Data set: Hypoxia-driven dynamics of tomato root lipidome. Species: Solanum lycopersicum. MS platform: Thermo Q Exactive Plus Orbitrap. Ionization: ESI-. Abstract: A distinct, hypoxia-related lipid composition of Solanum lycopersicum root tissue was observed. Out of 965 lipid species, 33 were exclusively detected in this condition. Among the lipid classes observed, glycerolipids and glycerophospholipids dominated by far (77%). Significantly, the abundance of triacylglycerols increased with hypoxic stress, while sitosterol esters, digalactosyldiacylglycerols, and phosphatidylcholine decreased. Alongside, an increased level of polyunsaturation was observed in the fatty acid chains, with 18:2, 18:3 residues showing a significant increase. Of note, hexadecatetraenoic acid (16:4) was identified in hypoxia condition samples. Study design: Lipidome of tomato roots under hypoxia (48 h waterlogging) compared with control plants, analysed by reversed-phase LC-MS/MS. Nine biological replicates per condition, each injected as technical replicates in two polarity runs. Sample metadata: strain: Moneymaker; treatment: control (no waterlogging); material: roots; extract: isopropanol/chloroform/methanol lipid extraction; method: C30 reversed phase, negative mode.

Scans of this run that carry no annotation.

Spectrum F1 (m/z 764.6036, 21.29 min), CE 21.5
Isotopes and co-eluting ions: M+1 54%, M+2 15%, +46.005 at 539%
68.9942 10
112.9843 100

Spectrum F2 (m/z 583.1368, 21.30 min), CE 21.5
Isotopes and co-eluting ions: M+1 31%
55.0258 9
79.8842 9
98.9476 20
100.9323 26
115.9195 79
125.0798 10
137.9445 9
144.9223 100
146.1744 9
197.8801 9
527.1876 10

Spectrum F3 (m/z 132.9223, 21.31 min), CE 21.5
100.9323 10
115.9194 100
116.9195 5
132.9223 19

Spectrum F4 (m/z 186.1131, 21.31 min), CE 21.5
70.0275 9
70.0318 17
83.0492 3
99.9238 3
113.9657 3
125.0960 52
142.8971 13
158.8921 21
186.1128 100

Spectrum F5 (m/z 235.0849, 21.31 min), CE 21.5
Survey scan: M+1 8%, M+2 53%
70.9216 59
75.0630 10
90.9322 52
102.9322 14
103.9183 12
106.9273 12
129.0295 11
145.0159 100
146.9587 38
159.8839 12
173.0108 17
202.9390 54
203.9394 20
215.2681 13
235.0817 14

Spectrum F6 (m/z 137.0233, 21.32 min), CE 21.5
93.0331 86
93.0446 16
108.0205 21
137.0233 100

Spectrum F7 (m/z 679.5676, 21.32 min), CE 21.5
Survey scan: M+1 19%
205.1601 3
247.8621 3
295.8322 3
490.2193 3
605.1353 3
679.5672 100

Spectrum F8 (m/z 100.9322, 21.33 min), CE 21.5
99.9244 27
100.8982 1
100.9246 26
100.9322 100

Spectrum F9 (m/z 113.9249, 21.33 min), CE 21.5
57.0331 1
59.0487 2
68.9943 46
69.9976 46
97.9299 11
113.9249 100

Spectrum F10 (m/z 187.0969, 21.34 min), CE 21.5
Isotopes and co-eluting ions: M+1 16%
59.0122 2
68.0813 2
83.9081 2
99.9242 2
115.9194 4
125.0959 47
142.8971 16
143.8979 14
158.8923 21
159.8930 20
169.0859 2
187.0970 100

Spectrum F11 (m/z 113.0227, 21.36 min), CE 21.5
68.9943 100

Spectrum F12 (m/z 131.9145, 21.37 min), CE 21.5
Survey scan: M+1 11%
99.9244 7
100.9322 6
115.9194 100

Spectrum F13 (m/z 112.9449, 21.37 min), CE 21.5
68.9943 100

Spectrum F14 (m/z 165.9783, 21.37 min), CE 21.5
56.9842 2
165.9781 100

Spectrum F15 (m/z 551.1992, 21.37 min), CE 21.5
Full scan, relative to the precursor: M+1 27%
68.9943 11
70.0213 6
70.0256 9
112.9843 100

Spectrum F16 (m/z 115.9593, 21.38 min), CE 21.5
99.9244 100
115.9600 6

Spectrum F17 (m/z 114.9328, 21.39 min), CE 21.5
68.9943 16
97.9299 11
99.9244 64
114.9328 100

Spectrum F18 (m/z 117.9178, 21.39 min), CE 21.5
99.9244 100
100.9245 14
101.9227 4
117.9179 35

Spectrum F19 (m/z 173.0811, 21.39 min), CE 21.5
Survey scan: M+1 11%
57.0333 3
59.0123 11
99.9248 7
111.0802 48
115.0380 4
115.9193 7
116.9272 8
125.9270 4
127.1112 5
129.0904 5
129.8778 11
173.0811 100

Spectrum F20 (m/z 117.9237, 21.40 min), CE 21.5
99.9244 66
100.9245 10
101.9227 3
117.9273 100

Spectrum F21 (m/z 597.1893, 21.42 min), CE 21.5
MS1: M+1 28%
100.9321 19
112.9844 14
115.9194 46
158.9745 100

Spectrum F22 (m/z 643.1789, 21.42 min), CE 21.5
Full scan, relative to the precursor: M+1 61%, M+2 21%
100.9323 20
115.9194 53
158.9745 100

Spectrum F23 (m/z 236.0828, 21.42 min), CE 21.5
91.9300 34
97.8859 8
103.9186 23
107.9253 8
110.9339 6
145.9305 8
174.0090 28
176.0246 75
178.0400 100
203.9402 11
204.9395 19
236.0822 24

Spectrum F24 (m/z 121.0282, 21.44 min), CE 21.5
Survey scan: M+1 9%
69.9187 29
86.0960 2
94.0284 3
121.0283 100

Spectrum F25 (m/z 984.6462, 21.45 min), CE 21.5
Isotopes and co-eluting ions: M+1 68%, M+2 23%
100.9322 18
115.9194 47
158.9746 100

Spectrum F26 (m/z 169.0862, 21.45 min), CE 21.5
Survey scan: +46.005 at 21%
71.0487 9
97.0645 9
125.0600 9
125.0960 100
169.0862 52

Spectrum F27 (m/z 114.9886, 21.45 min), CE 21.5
68.9943 18
97.9299 14
99.9244 100

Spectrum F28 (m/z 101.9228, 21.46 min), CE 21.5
99.9244 100
101.9228 87

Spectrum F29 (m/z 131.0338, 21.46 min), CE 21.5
85.0643 10
87.0438 32
98.9379 4
99.9244 33
113.9249 100
131.0338 13

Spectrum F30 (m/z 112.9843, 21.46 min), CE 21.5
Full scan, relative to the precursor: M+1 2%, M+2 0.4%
68.9943 100
112.9843 9

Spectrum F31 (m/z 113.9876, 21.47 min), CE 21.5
59.0488 3
68.9943 100
69.9977 80
71.0433 4
97.9299 25
113.9878 18

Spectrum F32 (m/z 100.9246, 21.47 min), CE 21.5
99.9244 28
100.8978 1
100.9247 29
100.9322 100

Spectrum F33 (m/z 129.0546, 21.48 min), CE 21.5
85.0279 77
99.9245 100
101.0230 30
110.1116 18
129.0541 33

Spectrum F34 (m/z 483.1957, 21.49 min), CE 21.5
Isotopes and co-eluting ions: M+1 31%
71.0431 20
71.0481 15
71.0512 11
100.9322 17
112.9842 12
115.9197 38
158.9745 100
195.0823 7

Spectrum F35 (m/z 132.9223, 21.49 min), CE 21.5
100.9323 10
115.9194 100
116.9197 5
132.9222 19

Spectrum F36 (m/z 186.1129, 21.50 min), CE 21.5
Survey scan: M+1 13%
70.0300 28
125.0960 51
127.8891 3
141.9041 4
142.0941 3
142.8967 8
158.8918 15
176.8287 3
186.1129 100

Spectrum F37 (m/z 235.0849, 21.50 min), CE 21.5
90.9321 58
102.9320 24
103.9189 27
106.9270 21
145.0157 100
146.9589 78
159.8841 26
173.0117 37
178.0405 24
202.9391 54

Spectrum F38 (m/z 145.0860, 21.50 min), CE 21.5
99.9244 4
100.9323 39
101.0593 3
101.9324 3
115.9194 100
116.9195 10
116.9274 4

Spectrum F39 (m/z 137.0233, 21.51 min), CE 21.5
80.9875 8
93.0332 96
108.0196 15
137.0233 100

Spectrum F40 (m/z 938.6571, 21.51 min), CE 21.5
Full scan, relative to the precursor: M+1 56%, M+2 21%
68.9942 13
112.9843 100
